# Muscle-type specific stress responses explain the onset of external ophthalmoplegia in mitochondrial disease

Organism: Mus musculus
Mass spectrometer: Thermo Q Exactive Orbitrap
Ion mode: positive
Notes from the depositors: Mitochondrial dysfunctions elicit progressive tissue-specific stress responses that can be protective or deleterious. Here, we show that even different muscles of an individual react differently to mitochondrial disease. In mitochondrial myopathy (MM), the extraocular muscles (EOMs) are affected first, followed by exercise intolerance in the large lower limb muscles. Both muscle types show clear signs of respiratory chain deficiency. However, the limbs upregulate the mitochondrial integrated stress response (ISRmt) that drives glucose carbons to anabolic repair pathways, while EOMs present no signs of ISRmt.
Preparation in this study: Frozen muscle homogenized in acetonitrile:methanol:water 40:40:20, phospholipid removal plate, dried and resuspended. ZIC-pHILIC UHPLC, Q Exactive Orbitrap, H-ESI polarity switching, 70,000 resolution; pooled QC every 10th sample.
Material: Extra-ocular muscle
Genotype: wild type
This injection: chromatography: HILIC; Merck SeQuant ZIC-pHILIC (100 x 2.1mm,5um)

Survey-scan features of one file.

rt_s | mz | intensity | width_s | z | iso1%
730 | 142.948 | 1.7e7 | 23 | - | -
732 | 74.096 | 1.1e7 | 16 | - | -
733 | 164.930 | 1.9e7 | 33 | - | -
736 | 64.016 | 1.1e7 | 5 | - | -
736 | 114.066 | 2.6e6 | 11 | - | -
736 | 132.077 | 2.6e6 | 8 | - | -
736 | 59.061 | 2.1e6 | 13 | - | -
737 | 186.912 | 8.8e6 | 30 | - | -
737 | 226.904 | 6.6e6 | 29 | - | -
737 | 204.923 | 6.3e6 | 32 | - | -
738 | 62.982 | 1.4e7 | 5 | - | -
738 | 266.897 | 3.1e6 | 32 | - | -
740 | 62.982 | 1.7e7 | 9 | - | -
740 | 74.096 | 1.1e7 | 13 | - | -
742 | 128.953 | 7.4e7 | 15 | - | -
743 | 106.972 | 2.7e6 | 5 | - | -
744 | 203.053 | 5.4e6 | 13 | 1 | 7
746 | 64.016 | 1.4e7 | 13 | 1 | 3
747 | 234.077 | 3.1e6 | 19 | 1 | 8
747 | 83.060 | 2.2e6 | 5 | - | -
749 | 62.982 | 1.7e7 | 15 | - | -
750 | 305.098 | 7.5e6 | 11 | 1 | 13
750 | 327.080 | 7.1e6 | 11 | 1 | 13
750 | 296.918 | 4.8e6 | 36 | - | -
750 | 283.019 | 4.4e6 | 12 | 1 | 8
750 | 305.001 | 2.9e6 | 13 | 1 | 11
750 | 349.062 | 2.4e6 | 11 | 1 | 12
751 | 74.096 | 1.0e7 | 5 | - | -
751 | 83.060 | 3.0e6 | 4 | - | -
751 | 252.928 | 2.4e6 | 36 | 1 | 4
751 | 212.936 | 2.2e6 | 40 | 1 | 2
752 | 62.982 | 2.0e7 | 6 | - | -
752 | 64.016 | 1.6e7 | 7 | - | -
752 | 106.972 | 3.9e6 | 14 | - | -
752 | 114.066 | 3.3e6 | 15 | - | -
753 | 128.953 | 9.6e7 | 15 | 1 | 1
753 | 168.946 | 2.6e7 | 25 | 1 | 1
753 | 234.918 | 1.5e7 | 36 | - | -
753 | 340.882 | 4.2e6 | 35 | - | -
753 | 318.900 | 3.4e6 | 33 | - | -
754 | 64.016 | 1.2e7 | 9 | - | -
754 | 83.060 | 2.3e6 | 5 | - | -
754 | 380.900 | 2.2e6 | 35 | - | -
759 | 168.946 | 1.9e7 | 8 | - | -
759 | 274.910 | 1.2e7 | 37 | - | -
760 | 142.948 | 5.1e6 | 12 | - | -
760 | 106.972 | 3.1e6 | 13 | - | -
761 | 62.982 | 1.6e7 | 7 | - | -
765 | 83.060 | 2.2e6 | 15 | - | -
767 | 168.946 | 1.3e7 | 5 | - | -
767 | 64.016 | 1.1e7 | 11 | - | -
768 | 62.982 | 1.4e7 | 18 | - | -
768 | 158.154 | 3.7e6 | 17 | - | -
771 | 74.096 | 9.3e6 | 6 | - | -
771 | 64.016 | 7.8e6 | 8 | - | -
777 | 132.077 | 4.0e6 | 5 | - | -
778 | 83.060 | 2.4e6 | 20 | - | -
781 | 64.016 | 5.5e6 | 15 | - | -
781 | 78.956 | 2.2e6 | 8 | - | -
786 | 78.956 | 3.3e6 | 7 | - | -
786 | 184.920 | 2.0e6 | 25 | - | -
791 | 118.086 | 1.4e7 | 7 | - | -
796 | 78.956 | 5.2e6 | 5 | - | -
799 | 94.930 | 6.1e6 | 8 | - | -
799 | 83.060 | 2.1e6 | 33 | - | -
800 | 74.096 | 1.8e7 | 5 | - | -
800 | 78.956 | 6.2e6 | 20 | - | -
802 | 132.077 | 1.1e9 | 5 | 1 | 4
802 | 118.086 | 3.3e7 | 31 | - | -
802 | 160.901 | 1.6e7 | 11 | 1 | 1
802 | 144.927 | 1.5e7 | 28 | - | -
802 | 162.112 | 1.0e7 | 6 | - | -
802 | 128.954 | 9.2e6 | 5 | - | -
802 | 147.076 | 8.3e6 | 5 | - | -
802 | 158.154 | 8.1e6 | 5 | 1 | 10
802 | 59.061 | 4.7e6 | 9 | - | -
802 | 130.050 | 3.1e6 | 5 | - | -
802 | 202.180 | 2.5e6 | 5 | 1 | 7
802 | 204.123 | 2.4e6 | 5 | - | -
802 | 200.894 | 2.2e6 | 25 | - | -
804 | 74.096 | 1.1e7 | 19 | - | -
805 | 178.873 | 4.0e6 | 7 | - | -
807 | 94.930 | 1.1e7 | 6 | - | -
810 | 160.901 | 1.8e7 | 18 | - | -
810 | 156.077 | 3.1e6 | 18 | - | -
811 | 162.899 | 2.6e6 | 46 | - | -
814 | 176.875 | 3.4e7 | 14 | - | -
819 | 78.956 | 5.2e6 | 11 | - | -
819 | 96.928 | 2.8e6 | 18 | - | -
820 | 94.930 | 2.0e7 | 5 | - | -
820 | 74.096 | 1.1e7 | 8 | - | -
820 | 216.868 | 2.5e6 | 39 | - | -
822 | 178.873 | 9.0e6 | 18 | - | -
822 | 298.814 | 2.6e6 | 34 | 1 | 3
823 | 314.787 | 2.2e6 | 29 | 1 | 3
825 | 96.928 | 2.7e6 | 24 | - | -
829 | 176.875 | 4.8e7 | 22 | 1 | 1
829 | 94.930 | 1.9e7 | 12 | - | -
829 | 118.086 | 1.5e7 | 7 | 1 | 0
829 | 156.077 | 2.8e6 | 18 | - | -
837 | 118.086 | 1.6e7 | 7 | - | -
838 | 74.096 | 1.2e7 | 13 | - | -
838 | 78.956 | 3.7e6 | 11 | - | -
840 | 94.930 | 1.4e7 | 19 | - | -
852 | 94.930 | 5.5e6 | 8 | - | -
861 | 94.930 | 3.4e6 | 14 | - | -
863 | 203.150 | 4.3e6 | 18 | 1 | 8
868 | 74.096 | 1.1e7 | 16 | - | -
869 | 118.086 | 1.3e7 | 10 | - | -
869 | 132.077 | 5.1e6 | 5 | - | -
870 | 74.097 | 1.1e7 | 6 | - | -
883 | 118.086 | 1.4e7 | 26 | - | -
883 | 74.096 | 1.0e7 | 12 | - | -
890 | 62.060 | 2.3e6 | 7 | - | -
895 | 104.107 | 3.7e6 | 6 | - | -
898 | 62.060 | 4.6e6 | 7 | 1 | 3
899 | 104.107 | 8.1e6 | 4 | - | -
905 | 118.086 | 1.7e7 | 5 | - | -
906 | 62.060 | 5.6e6 | 14 | - | -
906 | 114.066 | 2.7e6 | 52 | - | -
910 | 104.107 | 5.6e7 | 7 | - | -
913 | 74.096 | 1.4e7 | 11 | 1 | 0
915 | 104.107 | 1.1e8 | 6 | 1 | 5
921 | 74.096 | 1.5e7 | 13 | - | -
922 | 104.107 | 1.3e8 | 14 | 1 | 5
931 | 118.086 | 1.6e7 | 27 | - | -
931 | 114.066 | 2.4e6 | 19 | - | -
933 | 74.096 | 1.6e7 | 7 | 1 | 5
937 | 74.096 | 1.5e7 | 6 | - | -
944 | 104.107 | 1.7e7 | 4 | - | -
944 | 74.096 | 1.3e7 | 27 | - | -
947 | 104.107 | 1.2e7 | 6 | - | -
957 | 118.086 | 1.5e7 | 19 | - | -
957 | 132.077 | 2.3e6 | 5 | - | -
957 | 114.066 | 2.1e6 | 7 | - | -
965 | 246.181 | 6.6e6 | 17 | 1 | 11
966 | 147.113 | 1.4e7 | 15 | 1 | 7
966 | 130.086 | 3.9e6 | 17 | 1 | 7
970 | 74.096 | 1.1e7 | 9 | - | -
972 | 112.087 | 2.1e6 | 9 | - | -
979 | 118.086 | 1.3e7 | 17 | - | -
979 | 74.096 | 1.1e7 | 17 | - | -
989 | 112.087 | 6.6e6 | 15 | 1 | 7
991 | 114.066 | 2.1e6 | 20 | - | -
998 | 74.096 | 1.3e7 | 12 | - | -
1002 | 74.096 | 1.0e7 | 8 | - | -
1009 | 112.087 | 9.3e6 | 73 | 1 | 6
1010 | 175.119 | 3.2e7 | 13 | 1 | 6
1014 | 74.096 | 9.0e6 | 5 | - | -
1021 | 74.096 | 1.0e7 | 11 | - | -
1025 | 74.096 | 9.0e6 | 4 | - | -
1032 | 74.096 | 1.1e7 | 5 | - | -
1039 | 74.096 | 1.2e7 | 11 | - | -
1053 | 74.096 | 9.5e6 | 7 | - | -
1058 | 74.096 | 1.1e7 | 16 | - | -
1060 | 74.096 | 9.9e6 | 6 | - | -
1070 | 112.087 | 4.7e6 | 17 | - | -
1071 | 74.096 | 1.0e7 | 5 | - | -
1081 | 118.086 | 1.3e7 | 17 | - | -
1081 | 74.096 | 1.0e7 | 5 | - | -
1084 | 118.086 | 1.3e7 | 5 | - | -
1084 | 112.087 | 3.7e6 | 45 | - | -
1085 | 74.096 | 1.1e7 | 12 | - | -
1090 | 74.096 | 1.1e7 | 6 | 1 | 0
1095 | 118.086 | 1.4e7 | 86 | - | -
1121 | 74.096 | 1.0e7 | 11 | - | -
1125 | 74.096 | 1.0e7 | 7 | - | -
1138 | 74.096 | 1.1e7 | 12 | - | -
1143 | 74.096 | 9.2e6 | 7 | 1 | 0
1158 | 74.096 | 9.9e6 | 12 | - | -
1164 | 74.096 | 1.1e7 | 14 | 1 | 4
1176 | 118.086 | 1.2e7 | 8 | - | -
1176 | 74.096 | 1.1e7 | 6 | - | -
1178 | 74.096 | 9.0e6 | 6 | - | -
1187 | 74.096 | 1.1e7 | 11 | - | -
1201 | 74.096 | 9.4e6 | 14 | - | -
1202 | 74.096 | 1.0e7 | 11 | - | -
1207 | 74.096 | 1.1e7 | 11 | - | -
1217 | 74.096 | 9.3e6 | 7 | - | -
1220 | 212.095 | 1.6e7 | 337 | 1 | 7
1220 | 194.085 | 2.2e6 | 338 | 1 | 7
1222 | 74.096 | 1.1e7 | 6 | - | -
1226 | 118.086 | 1.4e7 | 43 | 1 | 5
1228 | 74.096 | 9.3e6 | 7 | - | -
1233 | 74.096 | 1.3e7 | 17 | - | -
1233 | 118.086 | 1.2e7 | 10 | 1 | 6
1242 | 74.096 | 9.0e6 | 7 | - | -
1263 | 118.086 | 1.4e7 | 30 | - | -
1264 | 74.096 | 1.2e7 | 13 | - | -
1271 | 74.096 | 1.1e7 | 26 | - | -
1281 | 327.008 | 2.4e6 | 23 | 1 | 9
1298 | 74.096 | 5.7e6 | 7 | - | -
1305 | 74.096 | 5.6e6 | 6 | - | -
1306 | 83.060 | 2.0e6 | 14 | - | -
1316 | 74.096 | 5.2e6 | 10 | - | -
1329 | 83.060 | 2.6e6 | 6 | - | -
1330 | 74.096 | 5.4e6 | 20 | - | -
1330 | 118.086 | 3.8e6 | 52 | - | -
1330 | 114.066 | 2.1e6 | 8 | - | -
1340 | 74.096 | 4.6e6 | 8 | - | -
1348 | 83.060 | 2.6e6 | 12 | - | -
1356 | 74.096 | 4.0e6 | 12 | - | -
1361 | 74.096 | 4.2e6 | 7 | - | -
1361 | 83.060 | 2.4e6 | 16 | - | -
1365 | 74.096 | 4.4e6 | 7 | - | -
1377 | 74.096 | 4.8e6 | 6 | - | -
1377 | 114.066 | 2.2e6 | 31 | - | -
1383 | 74.096 | 3.8e6 | 6 | - | -
1391 | 118.086 | 2.6e6 | 17 | - | -
1397 | 83.060 | 2.7e6 | 8 | - | -
1407 | 74.096 | 4.1e6 | 14 | - | -
1408 | 83.060 | 2.5e6 | 8 | - | -
1420 | 83.060 | 2.3e6 | 5 | - | -
1430 | 83.060 | 2.5e6 | 17 | - | -
1432 | 118.086 | 2.7e6 | 14 | - | -
